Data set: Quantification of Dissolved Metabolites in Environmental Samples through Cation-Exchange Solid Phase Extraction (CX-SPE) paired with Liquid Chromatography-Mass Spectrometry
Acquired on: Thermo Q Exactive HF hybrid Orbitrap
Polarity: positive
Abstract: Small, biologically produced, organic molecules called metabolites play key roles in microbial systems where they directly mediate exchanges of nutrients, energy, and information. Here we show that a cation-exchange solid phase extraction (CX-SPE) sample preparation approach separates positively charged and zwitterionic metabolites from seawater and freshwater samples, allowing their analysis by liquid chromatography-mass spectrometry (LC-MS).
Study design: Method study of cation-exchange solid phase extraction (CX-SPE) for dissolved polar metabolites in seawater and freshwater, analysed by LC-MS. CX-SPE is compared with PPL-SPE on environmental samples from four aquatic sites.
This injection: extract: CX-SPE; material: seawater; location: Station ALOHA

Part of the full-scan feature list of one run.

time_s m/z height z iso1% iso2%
652 227.253 1.6e4 - - -
653 155.043 5.0e4 - - -
653 132.066 3.6e4 - - -
653 348.125 2.7e4 - - -
653 233.124 2.3e4 - - -
653 175.071 2.1e4 - - -
653 448.692 2.0e4 - - -
653 229.199 1.6e4 - - -
654 137.038 5.1e4 - - -
654 169.058 3.6e4 - - -
654 131.163 2.0e4 - - -
654 515.988 1.9e4 - - -
655 140.107 1.7e4 - - -
656 84.045 5.1e4 - - -
657 196.061 3.6e4 - - -
658 206.103 3.1e4 - - -
658 186.222 1.8e4 - - -
659 198.149 1.7e4 - - -
660 312.276 2.2e4 - - -
660 120.056 1.6e4 - - -
661 99.067 2.7e4 - - -
661 88.096 2.4e4 - - -
661 139.098 2.3e4 - - -
661 144.113 2.3e4 - - -
661 170.129 1.9e4 - - -
661 155.082 1.9e4 - - -
661 207.124 1.9e4 - - -
661 112.095 1.8e4 - - -
661 98.080 1.7e4 - - -
661 137.071 1.6e4 - - -
662 245.096 1.7e4 - - -
662 393.291 1.7e4 - - -
664 216.095 1.9e4 - - -
665 179.074 1.1e5 - - -
665 180.102 1.6e4 - - -
666 274.996 2.2e4 - - -
669 225.087 1.9e4 - - -
669 204.087 1.7e4 - - -
669 536.166 1.7e4 - - -
669 413.266 1.7e4 - - -
669 416.373 1.6e4 - - -
670 179.065 3.5e4 - - -
670 257.165 1.9e4 - - -
671 213.094 5.3e4 - - -
672 121.076 1.9e4 - - -
672 175.108 1.6e4 - - -
673 452.322 1.6e4 - - -
674 105.045 7.2e4 - - -
676 101.116 1.6e4 - - -
676 615.261 1.6e4 - - -
679 336.862 1.6e4 - - -
681 102.067 7.0e4 - - -
681 151.062 5.4e4 - - -
681 139.098 2.9e4 - - -
682 453.015 5.3e4 - - -
682 141.047 5.2e4 - - -
682 431.033 4.9e4 - - -
682 352.059 4.9e4 - - -
682 564.144 2.9e4 - - -
682 361.102 1.7e4 - - -
682 135.055 1.6e4 - - -
683 397.020 1.1e5 1 16 -
683 474.997 2.9e4 - - -
683 176.140 1.7e4 - - -
685 114.103 6.9e4 - - -
685 130.098 5.8e4 - - -
685 141.074 5.5e4 - - -
685 130.134 5.1e4 - - -
685 116.082 4.2e4 - - -
685 169.109 3.5e4 - - -
685 137.082 3.0e4 - - -
685 99.067 2.9e4 - - -
685 152.118 2.8e4 - - -
685 586.125 2.7e4 - - -
685 156.113 2.6e4 - - -
685 158.093 2.3e4 - - -
685 89.035 2.1e4 - - -
685 181.109 2.0e4 - - -
685 184.108 2.0e4 - - -
685 172.108 2.0e4 - - -
685 142.080 1.9e4 - - -
685 193.109 1.9e4 - - -
685 100.040 1.9e4 - - -
685 291.069 1.8e4 - - -
685 153.102 1.7e4 - - -
685 164.093 1.7e4 - - -
686 115.051 1.7e4 - - -
687 128.118 3.0e4 - - -
687 195.124 2.8e4 - - -
687 608.107 2.3e4 - - -
687 170.093 2.0e4 - - -
687 74.080 1.8e4 - - -
687 587.750 1.8e4 - - -
687 353.207 1.7e4 - - -
689 419.001 3.3e4 - - -
689 439.211 1.6e4 - - -
690 340.042 1.9e4 - - -
690 216.097 1.8e4 - - -
692 361.102 1.9e4 - - -
692 232.980 1.7e4 - - -
